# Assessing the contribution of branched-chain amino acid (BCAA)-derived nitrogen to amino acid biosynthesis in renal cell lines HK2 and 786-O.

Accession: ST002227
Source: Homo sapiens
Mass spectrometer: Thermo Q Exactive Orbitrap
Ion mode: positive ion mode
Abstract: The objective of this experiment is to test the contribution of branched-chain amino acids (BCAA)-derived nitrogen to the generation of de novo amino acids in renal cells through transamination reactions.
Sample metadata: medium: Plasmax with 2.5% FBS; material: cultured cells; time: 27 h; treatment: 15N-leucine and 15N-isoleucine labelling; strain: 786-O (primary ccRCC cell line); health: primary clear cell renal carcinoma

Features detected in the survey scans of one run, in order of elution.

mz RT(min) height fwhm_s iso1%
557.051 6.99 1.8e5 9 -
654.070 6.99 1.5e5 14 -
502.049 6.99 1.5e5 23 -
230.045 6.99 1.3e5 14 -
658.063 7.01 9.9e5 31 -
179.040 7.01 9.5e5 28 -
662.058 7.01 7.6e5 31 -
395.046 7.01 7.2e5 33 -
79.229 7.01 3.4e5 33 -
419.550 7.01 3.4e5 11 -
79.227 7.01 2.9e5 32 -
79.449 7.01 2.3e5 32 -
364.550 7.01 1.4e5 9 -
551.559 7.01 8.8e4 10 -
554.555 7.01 7.8e4 8 -
550.061 7.03 6.5e5 19 -
603.064 7.03 6.0e5 26 47
551.059 7.03 5.9e5 22 -
445.053 7.03 4.0e5 24 -
714.025 7.03 2.8e5 42 -
289.040 7.03 2.5e5 33 -
397.043 7.03 2.1e5 23 -
666.052 7.03 1.8e5 15 -
79.673 7.03 1.7e5 32 -
420.549 7.03 1.7e5 22 -
341.043 7.03 1.6e5 11 -
79.671 7.03 1.2e5 31 -
552.556 7.03 7.7e4 17 -
450.046 7.05 8.3e5 32 -
472.553 7.05 2.9e5 7 -
162.068 7.05 2.1e5 7 -
558.048 7.05 1.6e5 6 -
554.016 7.05 9.7e4 7 -
495.061 7.07 1.0e6 29 -
389.055 7.07 5.8e5 31 -
723.049 7.07 3.7e5 27 -
611.052 7.07 2.9e5 22 -
236.112 7.07 8.1e4 12 -
656.066 7.10 6.0e5 28 -
664.055 7.10 3.7e5 29 -
608.056 7.10 3.5e5 10 -
320.242 7.14 2.3e5 140 -
119.049 7.16 9.2e5 9 -
162.084 7.16 8.3e5 9 -
482.403 7.16 4.5e5 135 -
156.983 7.16 3.0e5 56 -
452.393 7.16 2.8e5 18 -
95.049 7.16 2.2e5 8 -
144.065 7.16 1.4e5 10 -
261.089 7.18 6.1e5 9 -
174.033 7.18 3.4e5 13 -
103.039 7.20 9.6e5 18 -
333.029 7.20 4.7e5 12 -
223.107 7.20 4.4e5 9 -
226.044 7.20 3.5e5 13 -
390.987 7.20 3.0e5 9 -
101.115 7.20 1.1e5 14 -
122.081 7.22 7.1e5 13 -
98.984 7.22 5.0e5 14 -
158.081 7.22 3.2e5 6 -
139.017 7.22 2.8e5 5 -
101.059 7.22 1.5e5 10 -
91.988 7.22 8.7e4 37 -
232.190 7.27 4.3e5 8 -
256.164 7.27 3.0e5 10 -
85.027 7.31 1.5e5 24 -
162.053 7.33 8.9e5 18 -
162.076 7.33 6.1e5 13 -
98.984 7.33 5.6e5 7 -
162.157 7.33 3.6e5 21 -
81.044 7.33 2.7e5 123 -
222.169 7.33 2.4e5 15 -
193.094 7.33 1.4e5 17 -
97.039 7.33 1.2e5 18 -
139.017 7.35 4.1e5 9 -
107.070 7.35 2.5e5 15 -
118.071 7.38 1.9e5 21 -
162.095 7.40 8.4e5 10 -
87.044 7.40 9.5e4 5 -
160.133 7.42 3.5e5 19 -
80.049 7.44 1.7e5 21 -
139.050 7.44 1.6e5 21 -
162.148 7.46 3.7e5 12 -
394.351 7.46 2.8e5 119 -
163.136 7.46 1.8e5 10 -
512.414 7.46 1.7e5 115 -
191.163 7.48 2.1e5 118 -
391.283 7.50 4.4e5 122 42
155.106 7.50 1.2e5 7 -
151.111 7.50 1.1e5 92 -
98.984 7.52 6.6e5 12 -
288.224 7.52 4.4e5 129 -
354.284 7.52 2.3e5 113 -
172.096 7.55 3.8e5 126 -
109.064 7.55 1.1e5 10 -
149.023 7.57 5.8e5 145 10
177.054 7.57 2.7e5 115 -
132.065 7.57 1.1e5 15 -
155.046 7.57 8.8e4 8 -
344.315 7.57 8.3e4 5 -
